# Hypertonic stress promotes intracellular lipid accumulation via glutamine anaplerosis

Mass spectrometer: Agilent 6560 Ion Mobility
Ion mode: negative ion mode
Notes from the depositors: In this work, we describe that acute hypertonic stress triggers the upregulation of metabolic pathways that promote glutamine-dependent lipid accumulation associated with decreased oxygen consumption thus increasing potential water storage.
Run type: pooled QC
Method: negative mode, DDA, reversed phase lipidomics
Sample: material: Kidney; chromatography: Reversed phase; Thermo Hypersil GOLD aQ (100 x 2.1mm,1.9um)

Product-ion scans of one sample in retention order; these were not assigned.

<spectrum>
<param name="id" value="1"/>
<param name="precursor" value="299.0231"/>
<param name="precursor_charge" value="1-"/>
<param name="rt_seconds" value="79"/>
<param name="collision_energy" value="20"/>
<MZ>103.092 115.074 124.063 127.938 132.160 150.992 164.133 164.898 172.077 175.860 183.023 186.064 187.895 188.129 199.835 207.807 211.153 224.135 237.220 262.009 266.963 271.927 278.983 279.033 282.994 283.052 290.798 291.324</MZ>
<I>29 100 45 40 24 263 76 32 34 29 135 53 32 501 37 61 26 25 576 32 319 37 355 82 1000 32 28 38</I>
</spectrum>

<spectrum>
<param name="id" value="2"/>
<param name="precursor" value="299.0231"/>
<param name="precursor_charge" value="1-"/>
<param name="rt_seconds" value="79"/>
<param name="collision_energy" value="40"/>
<MZ>100.967 117.990 120.091 121.065 124.870 125.878 134.957 136.009 140.995 141.034 144.988 145.034 153.865 158.199 179.109 187.195 193.072 194.838 196.137 208.976 213.055 215.193 225.008 225.076 229.992 246.811 280.688 282.343</MZ>
<I>45 45 45 54 89 45 357 71 869 64 826 45 138 54 491 98 54 172 45 1000 58 71 887 45 764 54 45 48</I>
</spectrum>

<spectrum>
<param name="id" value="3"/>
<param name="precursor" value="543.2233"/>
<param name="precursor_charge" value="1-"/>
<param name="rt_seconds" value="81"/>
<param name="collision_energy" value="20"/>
<MZ>111.045 121.061 129.043 131.972 133.067 143.069 157.022 171.082 177.053 192.990 282.974 301.162 318.994 327.212 343.021 351.114 359.005 360.013 366.958 371.991 395.229 397.010 403.002 452.524 462.977 478.909 525.073 527.314</MZ>
<I>379 535 544 385 931 931 429 172 706 835 658 542 405 288 643 1000 546 280 218 179 363 168 562 205 481 356 161 167</I>
</spectrum>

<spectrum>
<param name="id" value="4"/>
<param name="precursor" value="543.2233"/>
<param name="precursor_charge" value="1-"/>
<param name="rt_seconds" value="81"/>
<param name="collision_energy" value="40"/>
<MZ>121.011 149.897 163.021 169.121 171.978 180.992 200.994 207.011 217.033 231.950 233.004 234.010 271.000 273.001 294.001 296.773 303.980 309.093 313.258 313.294 316.997 319.000 324.990 334.975 335.001 365.303 371.715 524.866</MZ>
<I>138 70 571 581 422 99 1000 537 77 62 193 367 425 979 258 65 142 69 504 77 296 543 749 548 132 77 76 630</I>
</spectrum>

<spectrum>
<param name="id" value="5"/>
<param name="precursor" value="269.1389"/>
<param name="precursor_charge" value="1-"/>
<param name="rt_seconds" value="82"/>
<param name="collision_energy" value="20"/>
<MZ>113.043 116.991 119.001 121.006 121.039 123.923 126.961 127.989 129.089 137.164 170.208 173.000 180.945 188.040 205.120 205.847 217.879 221.872 224.800 228.989 239.089 242.932 245.126 250.759 252.233 258.124 261.284 263.847</MZ>
<I>43 872 49 726 31 32 72 34 109 30 38 892 38 47 1000 60 34 34 54 269 59 38 43 34 755 54 38 50</I>
</spectrum>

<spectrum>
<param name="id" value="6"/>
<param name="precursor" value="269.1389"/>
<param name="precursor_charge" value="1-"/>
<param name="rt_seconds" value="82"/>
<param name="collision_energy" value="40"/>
<MZ>100.116 104.033 114.031 118.008 120.129 120.960 122.958 129.034 131.841 139.868 158.926 159.180 162.997 165.027 168.033 168.182 192.242 197.151 197.824 198.139 199.094 200.972 204.845 213.773 239.815 240.214 256.178 261.065</MZ>
<I>50 59 602 1000 74 886 29 54 31 38 58 27 35 39 31 35 50 101 38 62 46 50 31 35 31 31 31 50</I>
</spectrum>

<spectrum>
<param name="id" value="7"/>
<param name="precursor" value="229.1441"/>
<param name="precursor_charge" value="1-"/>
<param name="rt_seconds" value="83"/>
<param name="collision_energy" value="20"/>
<MZ>103.116 104.886 110.876 110.887 115.074 115.137 130.015 131.989 140.160 142.823 149.068 161.005 162.110 167.142 168.191 168.963 174.035 174.949 179.154 180.198 189.040 193.000 203.003 208.153 209.166 217.064 219.066 223.088</MZ>
<I>65 30 30 39 31 26 39 34 290 164 48 1000 86 709 30 53 52 30 26 31 34 82 30 34 36 30 60 43</I>
</spectrum>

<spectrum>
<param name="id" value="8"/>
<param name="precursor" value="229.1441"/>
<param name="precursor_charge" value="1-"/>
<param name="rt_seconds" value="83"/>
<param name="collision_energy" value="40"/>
<MZ>111.048 116.025 118.837 131.127 132.865 135.981 153.986 164.113 166.168 172.931 173.874 180.020 184.028 184.852 187.999 188.911 190.002 192.815 193.923 195.213 202.182 208.057 209.061 209.992 211.234 217.243 223.280</MZ>
<I>135 1000 113 317 159 203 203 282 113 138 257 158 116 478 203 113 113 205 429 453 411 113 160 135 428 180 316</I>
</spectrum>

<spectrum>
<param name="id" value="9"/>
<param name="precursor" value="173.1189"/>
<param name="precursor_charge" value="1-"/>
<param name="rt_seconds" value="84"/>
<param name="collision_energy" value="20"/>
<MZ>107.022 107.112 117.093 136.005 136.943 142.992 143.960 147.819 148.043 148.971 154.004 156.017 161.933 164.135 165.107 166.020 168.869 171.075</MZ>
<I>53 46 40 40 34 108 73 33 60 53 1000 33 93 33 33 53 35 108</I>
</spectrum>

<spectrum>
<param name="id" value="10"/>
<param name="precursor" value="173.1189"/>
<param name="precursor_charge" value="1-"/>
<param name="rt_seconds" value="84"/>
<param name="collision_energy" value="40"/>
<MZ>106.089 112.906 121.881 124.936 128.828 138.829 139.975 140.073 142.919 146.812 147.029 147.937 149.944 150.119 156.050 156.121 162.859 163.072 169.013 169.040</MZ>
<I>180 165 181 90 90 135 75 120 75 75 108 240 110 105 135 113 135 75 1000 105</I>
</spectrum>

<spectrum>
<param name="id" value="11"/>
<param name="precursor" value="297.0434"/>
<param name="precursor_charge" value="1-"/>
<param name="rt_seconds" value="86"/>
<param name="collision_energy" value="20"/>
<MZ>100.893 101.063 113.856 114.895 118.992 121.904 122.008 124.913 146.087 160.935 162.070 171.913 178.828 203.194 211.881 214.959 232.980 234.169 235.177 240.953 243.876 244.071 247.144 248.989 258.001 261.832 269.017 277.199</MZ>
<I>37 351 1000 35 633 66 91 248 35 97 36 37 35 48 35 50 479 44 380 36 40 66 40 577 53 37 44 262</I>
</spectrum>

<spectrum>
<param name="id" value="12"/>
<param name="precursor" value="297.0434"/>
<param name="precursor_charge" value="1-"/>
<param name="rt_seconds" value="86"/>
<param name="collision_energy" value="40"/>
<MZ>106.096 119.008 119.031 143.110 144.988 147.164 167.043 173.011 173.087 177.024 178.870 180.067 183.003 183.027 196.157 206.860 212.813 239.021 241.266 247.943 250.099 262.995 263.277 267.325 268.928 270.016 270.982 286.696</MZ>
<I>91 38 48 112 399 32 202 43 32 59 43 107 1000 106 43 59 32 262 59 37 284 37 48 37 58 32 38 43</I>
</spectrum>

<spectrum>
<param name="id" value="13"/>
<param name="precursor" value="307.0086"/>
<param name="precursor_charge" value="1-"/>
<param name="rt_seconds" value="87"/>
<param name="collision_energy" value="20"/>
<MZ>101.916 111.096 114.143 118.962 122.015 133.904 142.927 148.899 152.960 159.979 160.076 164.046 167.124 172.998 173.046 191.067 193.773 206.006 214.034 216.199 218.059 231.818 254.767 262.849 273.805 279.246 279.949 285.279</MZ>
<I>81 34 52 43 43 38 43 63 43 53 105 43 48 957 35 1000 38 209 55 38 38 53 43 67 86 38 39 109</I>
</spectrum>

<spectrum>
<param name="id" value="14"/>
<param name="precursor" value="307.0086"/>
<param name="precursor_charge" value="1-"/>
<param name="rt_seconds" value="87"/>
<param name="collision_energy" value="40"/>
<MZ>118.009 130.043 139.141 155.942 157.848 160.028 163.076 195.169 197.137 206.785 219.787 222.932 234.898 237.823 260.234 263.266 265.899 273.035 275.834 277.315 278.048 280.945 281.779 292.946 296.995 298.909 299.775 302.212</MZ>
<I>163 183 71 196 581 186 1000 81 81 122 82 163 163 161 166 81 75 81 81 151 88 195 71 75 102 81 91 72</I>
</spectrum>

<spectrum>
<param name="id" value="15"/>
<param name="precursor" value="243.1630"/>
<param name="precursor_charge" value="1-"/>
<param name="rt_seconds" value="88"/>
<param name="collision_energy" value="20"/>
<MZ>111.043 111.078 127.055 131.131 136.080 143.039 145.155 147.840 158.816 160.917 178.997 179.056 181.156 181.184 183.955 191.193 194.986 198.770 202.009 203.891 207.065 211.122 213.127 219.149 222.981 225.753 228.175 231.288</MZ>
<I>470 236 30 26 41 30 26 30 71 26 961 38 528 45 28 30 1000 41 49 323 34 38 37 31 367 62 34 58</I>
</spectrum>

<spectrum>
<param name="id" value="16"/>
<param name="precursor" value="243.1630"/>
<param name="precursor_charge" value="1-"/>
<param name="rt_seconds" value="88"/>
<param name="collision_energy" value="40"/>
<MZ>103.010 108.886 111.140 114.091 128.037 139.979 142.077 147.895 152.978 156.916 158.102 158.965 162.841 167.821 181.835 186.159 192.903 197.065 204.159 207.131 213.244 225.744 226.903 228.054 229.037 232.146 236.211 237.795</MZ>
<I>46 73 155 66 1000 73 203 73 64 73 55 55 55 55 46 55 257 89 55 137 175 110 122 56 73 110 155 119</I>
</spectrum>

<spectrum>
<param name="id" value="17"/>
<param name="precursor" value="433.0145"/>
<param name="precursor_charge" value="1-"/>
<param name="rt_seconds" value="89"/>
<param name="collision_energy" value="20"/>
<MZ>134.840 143.069 174.953 187.090 200.998 223.800 235.890 242.975 248.997 268.983 276.955 279.009 282.158 285.344 292.971 299.237 314.045 320.703 332.973 335.337 347.788 354.990 355.020 373.279 376.848 393.020 399.963 428.396</MZ>
<I>226 1000 473 450 395 60 60 93 643 189 52 468 81 76 437 577 80 84 310 299 245 206 60 189 52 566 56 76</I>
</spectrum>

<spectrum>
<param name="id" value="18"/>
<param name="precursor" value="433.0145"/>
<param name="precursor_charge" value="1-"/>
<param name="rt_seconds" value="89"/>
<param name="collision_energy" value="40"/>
<MZ>108.140 115.955 127.001 127.024 185.804 189.954 220.009 220.169 220.782 223.135 227.043 229.042 240.987 244.979 268.988 276.707 278.979 282.736 288.993 294.982 298.339 370.356 373.360 380.094 383.416 394.310 396.435 396.813</MZ>
<I>31 32 469 63 33 36 35 34 70 31 522 230 1000 193 368 30 272 35 203 242 146 34 31 56 36 32 36 116</I>
</spectrum>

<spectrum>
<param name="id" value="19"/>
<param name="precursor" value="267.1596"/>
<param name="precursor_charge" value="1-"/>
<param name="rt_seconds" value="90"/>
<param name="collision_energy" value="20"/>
<MZ>106.849 117.096 121.111 125.023 135.028 135.054 135.912 150.985 159.944 160.988 165.152 167.069 177.090 181.825 192.112 202.098 207.139 207.196 208.921 210.089 210.134 211.228 214.068 222.740 243.222 250.042 253.880 263.202</MZ>
<I>34 13 17 1000 440 29 25 26 12 217 30 354 162 15 53 19 460 20 11 573 21 29 17 20 12 13 13 13</I>
</spectrum>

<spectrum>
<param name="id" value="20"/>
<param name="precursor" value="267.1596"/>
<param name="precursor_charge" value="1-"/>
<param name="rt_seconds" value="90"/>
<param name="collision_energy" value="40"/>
<MZ>100.023 100.068 104.995 109.133 112.108 125.111 134.062 144.887 153.016 160.045 164.801 167.070 179.149 194.044 196.203 199.792 199.856 200.243 200.834 208.839 220.794 231.278 234.877 241.968 245.230 245.934 264.147 265.043</MZ>
<I>1000 68 484 35 43 43 53 39 39 43 64 84 34 39 32 83 434 30 72 48 77 43 39 58 43 36 140 114</I>
</spectrum>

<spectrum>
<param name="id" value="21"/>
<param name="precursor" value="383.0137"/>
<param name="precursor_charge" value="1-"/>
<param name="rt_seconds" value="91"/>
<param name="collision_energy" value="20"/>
<MZ>109.027 110.150 120.862 124.090 158.024 175.174 181.086 196.171 211.002 223.145 226.990 234.990 236.831 237.221 254.188 257.198 259.218 279.002 281.946 282.995 304.829 323.956 331.975 337.307 363.008 363.430 365.271 374.227</MZ>
<I>477 70 193 88 85 118 415 67 1000 189 745 118 72 693 108 68 103 142 599 553 68 564 77 501 528 90 728 94</I>
</spectrum>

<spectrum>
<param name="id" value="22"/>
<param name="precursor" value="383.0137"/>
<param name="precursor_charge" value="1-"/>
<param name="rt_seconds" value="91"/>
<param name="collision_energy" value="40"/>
<MZ>117.088 132.941 136.951 140.996 153.201 167.978 183.932 191.919 201.949 204.785 210.991 218.984 230.998 232.979 235.768 259.175 260.919 268.105 286.685 314.730 344.812 350.001 354.263 357.286 358.700 362.655 367.238 381.234</MZ>
<I>309 89 114 562 71 732 63 152 126 82 139 839 1000 82 378 76 70 76 82 177 95 653 70 83 132 65 108 142</I>
</spectrum>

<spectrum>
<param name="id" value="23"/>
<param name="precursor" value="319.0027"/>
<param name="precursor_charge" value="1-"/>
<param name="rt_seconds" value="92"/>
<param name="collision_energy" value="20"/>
<MZ>122.154 131.040 152.106 155.877 165.126 168.164 169.148 180.856 181.835 187.114 188.988 189.016 206.981 209.247 231.204 235.971 239.105 246.167 254.933 261.028 271.320 272.025 272.880 275.817 278.992 299.132 308.042 316.236</MZ>
<I>70 85 93 85 640 602 93 109 95 117 966 109 883 70 147 276 1000 70 201 87 78 124 109 70 752 192 109 117</I>
</spectrum>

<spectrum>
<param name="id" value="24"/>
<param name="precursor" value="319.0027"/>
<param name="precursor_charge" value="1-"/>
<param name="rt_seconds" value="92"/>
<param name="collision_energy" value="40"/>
<MZ>110.116 112.116 117.892 122.869 129.904 140.057 140.989 149.816 159.000 160.932 162.141 181.957 190.987 211.780 218.095 229.274 240.095 243.963 251.106 256.106 256.729 261.790 273.966 276.851 298.092 300.143 311.696 316.131</MZ>
<I>55 42 44 101 35 47 166 31 58 174 39 39 1000 35 58 35 47 43 117 62 35 35 39 39 47 74 62 55</I>
</spectrum>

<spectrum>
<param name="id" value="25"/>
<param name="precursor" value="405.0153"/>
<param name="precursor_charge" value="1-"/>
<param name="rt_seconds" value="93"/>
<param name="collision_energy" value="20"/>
<MZ>119.080 197.856 200.111 201.179 208.004 210.244 213.986 233.202 237.000 239.245 240.986 241.028 247.247 255.023 260.993 271.120 276.991 281.001 297.236 300.996 310.996 324.987 327.325 332.869 333.200 336.298 350.035 400.659</MZ>
<I>96 55 129 64 77 70 480 70 745 59 1000 74 90 553 562 57 457 528 653 186 219 632 70 151 397 140 70 118</I>
</spectrum>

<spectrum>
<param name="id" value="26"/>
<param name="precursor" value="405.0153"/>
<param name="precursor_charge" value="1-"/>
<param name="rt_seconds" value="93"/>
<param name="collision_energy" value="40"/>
<MZ>116.146 130.989 135.871 139.043 174.866 175.036 200.815 216.991 228.047 230.951 232.221 232.243 240.991 262.105 276.874 276.975 289.352 297.894 306.762 310.176 314.870 318.919 328.748 350.081 358.730 358.799 380.759 391.760</MZ>
<I>37 587 47 32 82 59 43 508 99 40 472 139 1000 30 40 338 32 35 35 57 59 47 40 50 678 35 51 37</I>
</spectrum>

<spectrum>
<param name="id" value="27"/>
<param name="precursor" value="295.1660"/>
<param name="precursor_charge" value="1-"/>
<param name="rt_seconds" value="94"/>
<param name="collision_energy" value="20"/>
<MZ>102.926 110.032 128.860 133.836 138.034 138.081 148.928 150.998 155.083 163.192 166.811 167.021 187.823 194.096 216.141 217.195 217.879 221.153 223.154 233.754 237.058 255.161 255.789 258.319 259.002 268.874 275.013 286.349</MZ>
<I>28 84 44 40 410 31 60 438 28 34 26 31 25 1000 31 53 37 687 890 62 359 41 26 34 49 40 67 47</I>
</spectrum>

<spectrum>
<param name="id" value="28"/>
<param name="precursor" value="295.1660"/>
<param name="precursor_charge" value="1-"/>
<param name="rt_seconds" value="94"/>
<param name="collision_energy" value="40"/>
<MZ>117.006 132.953 136.988 139.982 145.992 150.946 151.963 156.946 165.089 167.075 167.952 179.023 190.141 199.791 213.772 228.947 231.174 232.046 235.778 241.250 243.984 250.292 251.878 264.763 265.255 271.830 280.706 287.705</MZ>
<I>42 38 50 141 220 40 260 48 375 1000 77 31 39 54 118 35 391 35 92 55 123 54 73 31 31 54 50 38</I>
</spectrum>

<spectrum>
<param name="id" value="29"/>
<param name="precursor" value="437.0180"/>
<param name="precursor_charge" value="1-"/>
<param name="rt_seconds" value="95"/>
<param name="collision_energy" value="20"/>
<MZ>100.047 128.986 153.038 157.007 173.920 186.909 192.879 207.007 247.133 256.991 275.028 275.090 281.067 303.990 313.306 321.183 321.850 335.967 337.990 338.374 353.949 360.672 361.306 367.831 374.651 387.197 396.972 417.464</MZ>
<I>831 69 64 600 75 72 92 789 83 97 1000 86 109 134 245 69 127 143 109 69 64 63 86 69 103 75 795 69</I>
</spectrum>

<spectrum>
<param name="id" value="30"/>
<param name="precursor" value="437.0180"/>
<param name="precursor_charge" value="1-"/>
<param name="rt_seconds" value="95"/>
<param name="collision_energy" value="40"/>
<MZ>100.018 121.904 125.992 126.909 149.821 166.038 189.016 201.994 218.983 235.213 239.984 252.984 253.011 265.015 284.975 288.987 291.799 295.338 304.780 306.196 327.124 330.370 340.365 342.817 358.226 363.669 367.825 419.306</MZ>
<I>63 103 717 336 65 87 158 597 627 261 148 1000 136 242 756 576 66 72 76 92 114 338 109 77 82 87 65 265</I>
</spectrum>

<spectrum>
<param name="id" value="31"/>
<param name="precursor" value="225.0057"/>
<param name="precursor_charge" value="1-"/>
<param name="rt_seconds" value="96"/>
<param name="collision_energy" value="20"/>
<MZ>111.002 124.013 131.941 135.151 141.915 143.026 144.076 146.133 153.867 155.135 157.832 161.010 173.943 179.051 185.922 187.189 189.236 192.971 195.149 202.969 209.026 211.178 212.793 222.761</MZ>
<I>509 333 80 215 67 80 241 160 107 67 93 120 80 108 133 1000 186 122 180 146 93 93 351 82</I>
</spectrum>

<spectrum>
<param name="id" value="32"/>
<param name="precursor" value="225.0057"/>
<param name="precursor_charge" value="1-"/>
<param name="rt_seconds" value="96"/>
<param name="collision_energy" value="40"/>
<MZ>106.871 119.114 125.972 129.829 139.999 141.054 146.827 159.855 167.911 172.789 175.791 177.992 179.787 179.820 185.818 185.960 186.159 200.908 208.865 214.154 214.266</MZ>
<I>567 625 500 760 375 627 691 313 375 562 500 627 376 893 438 500 1000 385 312 378 812</I>
</spectrum>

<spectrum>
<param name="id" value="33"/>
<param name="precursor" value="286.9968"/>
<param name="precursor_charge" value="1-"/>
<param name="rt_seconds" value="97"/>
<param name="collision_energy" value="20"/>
<MZ>103.902 104.990 111.922 117.093 125.971 133.016 134.933 136.175 176.993 182.190 191.007 197.967 198.996 199.944 201.880 206.968 207.902 209.082 227.017 228.169 239.135 240.866 250.303 251.856 260.172 262.161 266.982 270.039</MZ>
<I>72 756 42 38 207 56 63 59 258 38 1000 48 911 51 46 888 51 80 355 65 71 55 42 59 46 39 576 76</I>
</spectrum>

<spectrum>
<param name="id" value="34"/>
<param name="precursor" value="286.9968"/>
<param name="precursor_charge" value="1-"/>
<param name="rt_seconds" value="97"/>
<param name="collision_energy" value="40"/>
<MZ>104.850 105.920 109.017 109.115 111.007 111.143 113.906 123.003 134.844 145.890 146.137 161.200 162.004 189.130 193.851 201.940 206.251 208.087 209.097 209.851 213.191 220.122 236.911 251.035 253.763 262.939 276.741 282.742</MZ>
<I>63 64 74 84 540 209 63 1000 38 37 89 48 37 452 47 58 42 52 53 48 47 63 58 52 52 47 84 64</I>
</spectrum>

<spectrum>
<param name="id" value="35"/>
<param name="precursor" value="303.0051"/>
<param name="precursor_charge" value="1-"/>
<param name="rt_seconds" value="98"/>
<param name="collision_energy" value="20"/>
<MZ>102.014 129.006 143.905 145.893 148.001 150.183 157.025 178.990 183.009 186.863 199.835 202.995 216.987 225.264 232.252 238.037 240.068 240.802 249.143 258.135 262.970 263.266 279.780 280.708 282.976 287.957 293.048 303.003</MZ>
<I>83 58 68 68 50 64 127 699 44 79 54 748 1000 49 39 79 64 39 59 49 821 49 44 44 195 39 79 509</I>
</spectrum>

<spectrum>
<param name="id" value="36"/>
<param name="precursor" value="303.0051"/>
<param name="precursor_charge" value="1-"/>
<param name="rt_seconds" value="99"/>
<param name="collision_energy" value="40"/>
<MZ>101.082 106.985 123.077 128.993 129.010 162.190 178.888 181.854 198.971 204.999 205.253 206.893 206.925 211.816 222.833 222.891 226.989 238.949 243.262 247.182 248.113 253.763 254.111 274.767 289.789 297.850 297.882 299.017</MZ>
<I>35 83 225 461 71 90 32 1000 35 52 35 44 35 347 37 63 39 119 46 31 43 39 31 51 31 37 32 63</I>
</spectrum>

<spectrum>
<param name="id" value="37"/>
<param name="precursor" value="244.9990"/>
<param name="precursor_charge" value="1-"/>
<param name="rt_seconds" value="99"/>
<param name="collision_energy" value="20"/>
<MZ>103.873 105.964 108.991 109.038 112.058 117.134 120.912 127.051 146.916 151.194 152.196 161.089 169.162 176.885 176.973 178.926 179.182 179.200 182.936 184.017 199.772 206.056 207.180 215.990 220.887 220.943 235.794 238.246</MZ>
<I>25 25 1000 25 69 25 49 73 84 30 25 29 56 54 25 29 30 44 25 39 69 54 25 25 29 59 44 113</I>
</spectrum>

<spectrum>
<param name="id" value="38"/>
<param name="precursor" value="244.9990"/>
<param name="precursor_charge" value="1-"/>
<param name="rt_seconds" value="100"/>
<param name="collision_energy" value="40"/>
<MZ>102.088 105.946 106.939 107.101 115.096 128.013 128.072 129.995 144.921 145.846 154.150 171.179 173.975 174.074 175.119 178.022 180.006 191.072 201.130 202.929 206.116 212.831 220.184 224.232 224.888 241.239 241.790 243.105</MZ>
<I>246 177 308 132 352 176 135 265 113 836 132 139 352 124 533 118 155 374 483 154 243 1000 308 156 198 220 176 198</I>
</spectrum>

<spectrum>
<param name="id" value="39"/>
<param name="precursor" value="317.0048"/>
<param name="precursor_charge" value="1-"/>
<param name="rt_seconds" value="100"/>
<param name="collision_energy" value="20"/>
<MZ>112.898 116.995 119.920 132.989 133.060 160.142 179.130 192.059 195.836 195.991 198.982 200.898 209.927 229.880 234.856 249.308 255.033 256.981 260.179 265.742 265.999 266.798 269.816 272.736 277.234 288.690 289.870 307.902</MZ>
<I>40 65 40 175 44 57 49 53 53 40 378 60 45 45 40 59 77 183 1000 40 308 79 65 57 237 61 122 61</I>
</spectrum>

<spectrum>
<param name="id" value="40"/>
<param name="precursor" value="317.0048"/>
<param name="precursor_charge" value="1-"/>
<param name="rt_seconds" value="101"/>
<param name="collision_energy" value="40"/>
<MZ>106.103 107.934 111.977 114.854 124.009 130.837 132.909 135.847 154.106 157.950 170.912 171.899 181.132 188.104 189.031 193.817 200.923 203.191 217.079 217.992 221.838 226.131 268.128 278.218 295.314 298.098 302.297 307.213</MZ>
<I>336 903 699 714 428 999 428 476 623 380 666 428 583 380 342 618 619 953 523 428 380 380 394 571 477 428 382 1000</I>
</spectrum>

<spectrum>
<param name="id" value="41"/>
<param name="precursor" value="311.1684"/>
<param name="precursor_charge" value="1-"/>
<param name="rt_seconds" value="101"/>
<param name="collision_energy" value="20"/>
<MZ>111.962 126.061 130.948 135.888 140.032 140.816 151.870 155.097 169.184 173.842 183.010 183.060 195.252 197.031 200.214 200.978 200.997 210.800 212.023 225.838 279.763 286.214 290.988 291.722 304.152 307.841 308.952 311.166</MZ>
<I>29 16 18 15 31 18 21 15 16 25 1000 37 27 310 31 280 281 42 15 14 52 14 287 33 19 43 16 188</I>
</spectrum>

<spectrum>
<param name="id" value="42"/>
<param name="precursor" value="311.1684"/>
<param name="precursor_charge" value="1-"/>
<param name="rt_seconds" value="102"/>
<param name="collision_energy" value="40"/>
<MZ>108.064 110.134 116.863 119.072 134.036 136.935 140.914 140.998 161.880 177.094 183.011 183.037 183.065 189.787 209.212 212.225 213.209 224.862 236.938 240.085 242.115 248.293 262.099 274.790 278.955 281.009 291.348 304.034</MZ>
<I>22 36 23 47 523 28 37 460 58 196 1000 85 33 34 28 31 42 39 31 39 29 28 28 28 22 45 28 28</I>
</spectrum>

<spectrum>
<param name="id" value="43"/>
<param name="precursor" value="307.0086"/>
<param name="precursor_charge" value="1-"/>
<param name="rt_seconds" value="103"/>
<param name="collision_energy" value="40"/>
<MZ>104.995 111.852 112.076 118.921 130.865 166.065 166.922 167.007 167.070 187.923 202.029 214.053 216.762 216.982 220.076 235.181 239.762 245.120 245.929 254.989 255.989 264.972 266.275 272.868 276.250 281.201 281.889 283.995</MZ>
<I>1000 166 76 179 66 94 66 69 212 85 113 192 76 114 94 75 78 86 85 75 104 142 114 75 85 94 66 142</I>
</spectrum>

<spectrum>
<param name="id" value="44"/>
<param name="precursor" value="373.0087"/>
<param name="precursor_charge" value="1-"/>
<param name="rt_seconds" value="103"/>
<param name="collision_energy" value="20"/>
<MZ>113.002 125.050 137.021 155.010 184.238 190.074 193.976 196.103 196.810 214.988 215.209 226.245 228.989 239.051 239.800 248.991 261.290 279.699 279.728 282.970 283.189 286.347 290.792 318.373 333.378 340.866 357.398 359.924</MZ>
<I>246 165 76 1000 109 246 66 66 59 607 72 57 285 57 77 560 114 66 85 95 523 178 61 63 68 112 123 62</I>
</spectrum>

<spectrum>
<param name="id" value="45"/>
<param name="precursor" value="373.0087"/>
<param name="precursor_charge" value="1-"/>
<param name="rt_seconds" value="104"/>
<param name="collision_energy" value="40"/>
<MZ>116.976 133.046 135.098 143.830 157.003 162.199 173.966 175.865 200.839 217.043 226.204 227.104 246.118 247.943 256.212 264.990 265.074 266.707 268.098 270.204 278.955 284.138 298.675 300.342 302.859 317.877 339.933 360.243</MZ>
<I>46 265 48 41 86 41 119 42 50 41 58 46 54 46 49 1000 49 62 54 54 42 150 58 83 49 70 45 91</I>
</spectrum>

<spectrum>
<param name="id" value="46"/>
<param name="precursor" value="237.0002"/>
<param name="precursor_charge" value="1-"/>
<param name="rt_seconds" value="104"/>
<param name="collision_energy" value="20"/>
<MZ>100.134 101.079 106.021 114.913 115.092 139.002 144.119 149.153 150.960 153.107 156.802 157.081 158.925 160.832 168.186 186.050 187.895 191.929 193.875 197.047 199.894 202.939 223.171 225.786 227.907 230.738 231.025 234.190</MZ>
<I>262 98 310 179 261 390 227 130 1000 119 130 179 102 179 218 114 130 102 114 97 168 309 197 146 179 190 162 146</I>
</spectrum>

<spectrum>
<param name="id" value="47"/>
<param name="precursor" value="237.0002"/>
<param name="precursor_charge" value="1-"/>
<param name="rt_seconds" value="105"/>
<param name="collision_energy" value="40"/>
<MZ>104.989 132.033 137.836 147.857 152.037 154.197 155.194 161.036 161.067 166.863 170.894 180.869 195.014 198.991 213.763 214.007 216.169 216.803 221.005 226.173</MZ>
<I>75 1000 150 65 299 88 115 75 113 64 100 101 100 214 138 101 90 114 88 201</I>
</spectrum>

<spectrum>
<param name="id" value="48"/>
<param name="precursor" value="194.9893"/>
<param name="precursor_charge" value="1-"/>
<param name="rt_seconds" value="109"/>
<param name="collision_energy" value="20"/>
<MZ>119.072 123.831 124.063 130.996 131.937 148.967 152.995 153.947 160.173 164.037 165.049 166.859 171.075 178.192 184.851 185.160 187.195 188.038</MZ>
<I>117 134 152 100 100 84 84 85 167 117 120 167 101 84 1000 201 151 100</I>
</spectrum>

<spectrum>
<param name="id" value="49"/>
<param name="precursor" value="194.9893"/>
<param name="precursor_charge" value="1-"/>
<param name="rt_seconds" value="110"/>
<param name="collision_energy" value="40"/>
<MZ>100.054 104.893 105.960 106.048 108.035 111.844 117.063 118.129 130.055 131.116 138.842 139.137 140.135 140.992 147.109 151.906 164.023 167.983 176.077 178.788 179.871 183.939 184.796 186.962 192.078</MZ>
<I>23 20 28 117 1000 39 21 35 31 239 24 23 43 23 102 38 27 20 27 37 23 26 23 39 51</I>
</spectrum>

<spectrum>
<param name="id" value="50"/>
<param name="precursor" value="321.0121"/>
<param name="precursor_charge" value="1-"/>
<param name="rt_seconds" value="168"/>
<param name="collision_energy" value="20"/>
<MZ>110.975 113.917 133.949 144.056 174.108 186.882 186.920 186.983 187.010 190.990 194.985 197.909 209.202 210.008 231.786 236.997 239.963 244.930 253.044 253.215 253.979 259.242 261.779 270.193 279.263 295.995 297.308 316.212</MZ>
<I>53 39 39 65 61 1000 36 951 104 174 600 52 43 35 61 35 34 78 131 57 35 148 79 69 43 35 39 57</I>
</spectrum>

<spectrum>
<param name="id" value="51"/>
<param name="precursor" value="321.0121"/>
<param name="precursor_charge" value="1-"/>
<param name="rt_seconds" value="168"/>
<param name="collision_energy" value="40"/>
<MZ>107.959 111.074 114.999 116.061 117.103 135.831 142.848 151.952 154.819 163.895 166.083 167.866 177.015 185.842 186.990 197.224 211.037 228.243 232.040 240.214 247.035 266.741 271.011 276.874 288.046 293.119 301.233 302.110</MZ>
<I>54 44 1000 37 44 44 53 36 54 49 83 111 83 62 49 36 53 40 62 57 62 66 62 42 178 75 49 101</I>
</spectrum>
